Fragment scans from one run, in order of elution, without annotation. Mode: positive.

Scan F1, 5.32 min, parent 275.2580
56.9580 100
71.0861 98
228.9380 83
251.8030 81
203.2480 77
246.7860 75
108.9921 72
111.0070 70
89.0640 67
257.1820 65

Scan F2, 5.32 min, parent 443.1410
203.0280 100
185.1320 23
139.1230 14
70.9911 10
240.0820 6
56.9880 6
221.0910 4
121.0920 4
239.0971 4
222.0470 3

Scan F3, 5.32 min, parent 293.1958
225.0220 100
91.0110 29
73.0561 23
227.0560 16
123.1370 7
202.0950 6
102.1370 6
80.9891 5
216.0630 5
143.1360 5

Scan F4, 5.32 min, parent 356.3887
286.0140 100
73.0171 89
90.9550 81
284.8860 42
56.9860 38
74.0110 37
91.9790 33
269.9171 22
161.0490 18
184.1451 16

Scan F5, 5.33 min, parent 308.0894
101.0980 100
56.9381 44
58.9350 35
249.0651 32
90.9830 28
184.8620 24
291.0331 22
73.1010 21
231.0210 19
164.1290 18

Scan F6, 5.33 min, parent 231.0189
203.0211 100
213.0341 96
68.9530 68
147.0350 56
84.9220 54
174.7871 50
192.8831 48
81.0951 47
175.1150 36
157.0350 35

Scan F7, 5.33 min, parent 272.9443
56.9311 100
90.9531 86
142.8390 76
255.0581 74
164.9820 66
175.0171 42
245.0130 42
214.9530 40
186.9501 39
120.9810 23

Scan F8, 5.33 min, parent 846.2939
238.9971 100
221.0430 54
295.0050 37
299.0271 34
224.8340 32
810.2140 29
355.0580 28
398.1770 21
369.1890 20
834.2010 19

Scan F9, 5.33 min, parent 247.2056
224.1160 100
100.0440 32
204.0080 13
228.9990 7
218.9850 7
54.8931 7
174.9211 6
144.9770 5
86.0320 5
164.9130 5

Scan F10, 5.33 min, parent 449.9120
98.9700 100
322.8880 47
285.0181 39
355.0310 38
320.9231 30
382.0020 25
209.1880 24
326.8170 22
211.0150 22
308.9680 20

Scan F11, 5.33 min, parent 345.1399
222.0090 100
204.0740 36
102.0921 6

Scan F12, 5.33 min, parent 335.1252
212.8950 100
164.0671 51
308.1800 48
244.0600 42
123.1010 36
202.0100 35
148.8210 33
230.8831 31
144.9730 28
203.9970 26

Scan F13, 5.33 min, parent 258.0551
230.0081 100
58.0280 56
212.0430 35
123.1621 24
158.0820 14
202.0591 13
57.0050 13
81.0770 10
175.9840 8
118.0310 7

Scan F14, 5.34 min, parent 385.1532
227.0441 100
224.9990 86
241.0511 47
223.0670 41
226.0221 40
300.9020 40
221.0540 31
238.9881 31
298.9651 30
166.9880 24

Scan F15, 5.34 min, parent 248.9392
160.9650 100
193.0660 97
56.9641 59
118.0351 56
58.9650 31
136.9980 22
220.7930 20
81.0330 20
231.2820 19
221.1070 19

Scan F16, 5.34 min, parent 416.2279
216.0831 100
202.0920 80
119.0570 38
122.9410 27
345.9360 27
120.1120 23
129.1150 14
71.0130 11
111.0080 10
344.8671 10

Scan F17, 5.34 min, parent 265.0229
102.0930 100
144.9940 62
57.0000 35
98.9680 34
158.9070 34
81.0581 31
202.1280 21
61.9280 17
95.0140 15
85.0510 14

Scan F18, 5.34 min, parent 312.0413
240.1100 100
222.1050 82
239.0350 46
221.0930 37
226.0361 31
225.1741 24
90.9731 24
73.0070 19
163.9741 11
57.0320 11

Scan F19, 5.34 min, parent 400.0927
259.0460 100
110.9731 57
214.9840 48
71.0100 44
56.9960 43
129.0750 42
240.9760 39
349.9780 36
85.0600 32
198.9660 23

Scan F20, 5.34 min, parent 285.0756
99.0701 100
56.9600 99
85.0760 95
268.9110 92
83.9870 80
80.9571 71
159.9590 56
160.8750 54
70.9870 52
95.0510 49

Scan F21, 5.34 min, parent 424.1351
99.0861 100
123.0310 12
283.0121 10
142.0631 10
185.0640 9
324.2790 9
396.3621 8
202.0851 7
365.9491 5
183.9960 5

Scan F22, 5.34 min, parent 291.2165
57.0070 100
273.1350 74
123.1070 73
95.0470 50
80.9930 48
121.0461 43
134.9580 42
245.2651 39
84.9620 37
84.0811 35

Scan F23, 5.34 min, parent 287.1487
111.1441 100
98.9870 93
287.1470 80
69.0350 69
166.9001 39
95.0451 38
269.1241 33
57.0551 30
112.9470 30
62.9310 28

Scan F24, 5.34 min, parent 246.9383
223.9361 100
100.0700 30
218.9881 11
167.9980 9
175.0560 9
177.1290 7
201.0020 7
54.9350 7
121.1521 6
229.2760 6

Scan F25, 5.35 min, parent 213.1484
69.0421 100
56.9811 50
82.9790 43
54.9460 40
131.0161 39
84.9480 36
98.9800 32
81.0810 30
111.0420 30
153.0891 29

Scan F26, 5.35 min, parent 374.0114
288.1150 100
213.2151 61
90.9891 56
286.8170 51
72.9870 50
357.8260 49
286.2190 38
355.8741 33
73.9470 29
92.0521 29

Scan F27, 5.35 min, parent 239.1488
237.1010 100
58.9091 50
90.9140 46
57.0090 32
160.9830 25
121.0620 23
219.0640 22
181.0991 22
107.0041 17
69.0920 16

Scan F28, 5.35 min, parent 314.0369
91.0561 100
92.0370 63
225.0871 60
149.0051 48
54.9281 38
81.0201 29
149.9780 28
99.0540 8
56.9580 5
225.9241 5

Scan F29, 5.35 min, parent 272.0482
164.0150 100
57.9070 31
123.1311 13
56.9071 13
102.0380 11
80.9850 9
202.1640 7
221.8701 7
95.0400 6
125.1210 6

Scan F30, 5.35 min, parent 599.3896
599.3870 100
298.2380 49
184.1210 36
216.1730 21
385.3370 16
102.0550 14
499.2680 8
166.0830 7
83.9971 6
302.0810 4

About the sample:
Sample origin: Homo sapiens
Mass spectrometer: Orbitrap Eclipse
Run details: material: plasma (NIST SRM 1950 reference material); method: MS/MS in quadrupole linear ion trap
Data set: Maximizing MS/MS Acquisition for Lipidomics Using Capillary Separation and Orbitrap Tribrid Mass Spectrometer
